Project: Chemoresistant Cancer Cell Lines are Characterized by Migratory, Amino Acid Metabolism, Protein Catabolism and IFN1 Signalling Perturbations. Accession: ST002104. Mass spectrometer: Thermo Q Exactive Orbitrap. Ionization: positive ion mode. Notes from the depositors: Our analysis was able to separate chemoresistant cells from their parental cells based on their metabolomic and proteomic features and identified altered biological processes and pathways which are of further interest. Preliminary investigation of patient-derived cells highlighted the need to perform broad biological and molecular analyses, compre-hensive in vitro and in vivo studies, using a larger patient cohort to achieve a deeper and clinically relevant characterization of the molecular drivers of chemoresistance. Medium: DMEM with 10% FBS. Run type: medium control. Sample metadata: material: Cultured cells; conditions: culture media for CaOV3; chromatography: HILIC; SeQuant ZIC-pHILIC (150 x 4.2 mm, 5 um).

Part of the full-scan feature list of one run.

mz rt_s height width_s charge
190.1074 582 5.9e5 16 -
208.1166 582 5.5e5 5 -
92.0584 582 5.4e5 16 -
269.0353 583 3.0e6 19 -
166.1138 583 2.6e6 5 -
166.1400 583 1.6e6 13 -
271.0328 583 1.6e6 13 -
145.0049 583 1.5e6 17 -
212.0614 583 7.6e5 11 -
212.8970 583 7.5e5 22 -
120.0984 583 7.4e5 8 -
147.0034 583 7.3e5 9 -
166.0583 584 7.2e5 14 -
104.9590 584 6.9e5 25 -
229.1811 584 6.7e5 31 -
88.0757 584 6.1e5 39 -
404.1845 585 2.2e6 13 -
146.1653 585 9.8e5 36 -
322.8275 585 7.8e5 18 -
181.0531 585 6.2e5 10 -
145.0270 586 1.1e6 61 -
146.9599 586 9.9e5 15 -
146.9962 586 9.2e5 15 -
269.0747 586 6.3e5 15 -
249.1850 586 5.7e5 9 -
300.2043 587 1.2e6 14 -
146.9898 587 1.0e6 12 -
235.6887 587 8.7e5 15 -
144.1021 588 2.4e6 11 -
480.1619 588 9.0e5 13 -
302.1250 589 2.4e6 12 -
189.0736 589 1.8e6 10 -
395.2144 589 5.0e5 5 -
158.0813 590 2.7e6 16 -
176.0920 590 9.6e5 25 -
391.2839 590 9.4e5 20 -
146.9999 590 8.2e5 7 -
215.0939 590 7.8e5 32 -
131.9617 590 6.3e5 19 -
104.0707 591 2.6e6 45 -
236.0727 591 5.8e5 7 -
303.0563 591 1.4e6 21 -
90.0914 592 6.4e5 13 -
130.0337 593 8.2e5 6 -
175.0017 594 1.2e6 13 -
245.1495 594 1.0e6 17 -
397.1273 594 5.6e5 9 -
222.0869 594 5.3e5 6 -
295.0660 595 1.4e6 10 -
239.9939 595 1.4e6 11 -
331.2539 595 8.9e5 30 -
330.9249 595 7.7e5 9 -
168.0769 595 6.6e5 17 -
217.1081 595 5.4e5 9 -
328.9268 596 1.0e6 11 -
149.0233 596 9.8e5 44 -
375.2388 596 9.5e5 20 -
138.0431 596 9.0e5 11 -
119.0897 596 8.4e5 27 -
172.0797 596 8.3e5 17 -
412.7828 596 7.7e5 10 -
118.0824 596 5.7e5 14 -
148.0968 597 3.2e6 12 -
191.0664 597 1.1e6 11 -
241.9925 597 6.9e5 12 -
340.7388 597 6.4e5 8 -
324.8656 597 6.0e5 14 -
175.1092 597 4.6e5 6 -
137.0267 598 7.0e5 11 -
279.1590 598 6.2e5 16 -
228.0978 599 3.3e6 14 -
203.0815 599 1.1e6 15 -
232.1905 599 5.2e5 7 -
281.0743 600 2.4e6 18 -
130.0658 600 2.0e6 15 -
132.0881 600 1.7e6 7 -
130.0368 600 1.6e6 8 -
144.9667 600 1.5e6 18 -
130.0101 600 1.1e6 13 -
261.0990 600 1.1e6 14 -
410.1167 600 7.1e5 15 -
174.0137 600 6.4e5 12 -
188.1283 600 6.4e5 5 -
145.0312 600 6.2e5 7 -
144.9600 601 1.5e6 16 -
159.0651 601 1.1e6 36 -
193.0584 601 9.8e5 20 -
132.1240 601 7.1e5 5 -
146.9335 601 5.5e5 10 -
797.2429 602 1.3e6 15 -
144.9977 602 1.1e6 13 -
102.0551 603 6.4e5 15 -
130.0694 604 2.1e6 5 -
146.9604 604 6.2e5 6 -
85.0522 604 6.0e5 20 -
476.3292 605 1.0e6 10 -
132.1405 606 2.1e6 7 -
130.0874 606 1.1e6 17 -
132.0607 607 2.6e6 7 -
144.9625 608 1.7e6 5 -
